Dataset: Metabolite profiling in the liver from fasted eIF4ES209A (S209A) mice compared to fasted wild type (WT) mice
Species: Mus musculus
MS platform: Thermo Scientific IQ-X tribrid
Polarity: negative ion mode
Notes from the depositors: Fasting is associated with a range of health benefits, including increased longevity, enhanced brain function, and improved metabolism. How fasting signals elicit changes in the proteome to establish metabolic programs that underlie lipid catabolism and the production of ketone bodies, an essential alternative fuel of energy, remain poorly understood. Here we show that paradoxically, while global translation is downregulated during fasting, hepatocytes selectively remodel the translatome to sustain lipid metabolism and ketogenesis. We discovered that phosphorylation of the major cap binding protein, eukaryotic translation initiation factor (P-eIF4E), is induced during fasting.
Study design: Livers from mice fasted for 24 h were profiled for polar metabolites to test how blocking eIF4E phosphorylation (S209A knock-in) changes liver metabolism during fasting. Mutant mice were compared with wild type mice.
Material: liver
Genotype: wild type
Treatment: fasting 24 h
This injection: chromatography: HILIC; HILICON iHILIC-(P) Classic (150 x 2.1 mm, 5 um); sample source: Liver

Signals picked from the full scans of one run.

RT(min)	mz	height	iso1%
13.44	294.903	1.4e4	-
13.44	115.004	1.3e4	-
13.44	268.924	1.3e4	-
13.47	93.019	1.7e4	-
13.47	208.895	1.6e4	-
13.47	416.842	1.5e4	-
13.49	162.907	8.9e4	-
13.49	206.897	4.1e4	-
13.49	164.905	3.3e4	-
13.49	280.377	1.5e4	-
13.49	432.815	1.5e4	-
13.49	154.062	1.3e4	-
13.49	228.879	1.2e4	-
13.52	72.970	1.9e5	-
13.52	123.902	9.8e4	-
13.57	74.968	4.7e4	-
13.57	118.964	3.0e4	-
13.57	86.985	1.8e4	-
13.57	100.965	1.4e4	-
13.57	134.926	1.2e4	-
13.60	130.975	5.1e4	-
13.63	430.740	6.9e4	-
13.63	512.685	4.3e4	-
13.63	432.738	2.7e4	-
13.63	474.729	2.2e4	-
13.63	514.684	2.1e4	-
13.63	334.838	2.1e4	-
13.63	301.828	1.5e4	-
13.63	236.847	1.3e4	-
13.63	578.715	1.2e4	-
13.65	414.766	2.1e5	4
13.65	336.818	2.0e5	4
13.65	374.773	1.6e5	-
13.65	496.712	1.3e5	-
13.65	536.704	8.0e4	-
13.65	498.710	5.8e4	-
13.65	376.772	5.7e4	-
13.65	260.906	5.6e4	-
13.65	538.702	4.0e4	-
13.65	552.678	3.6e4	-
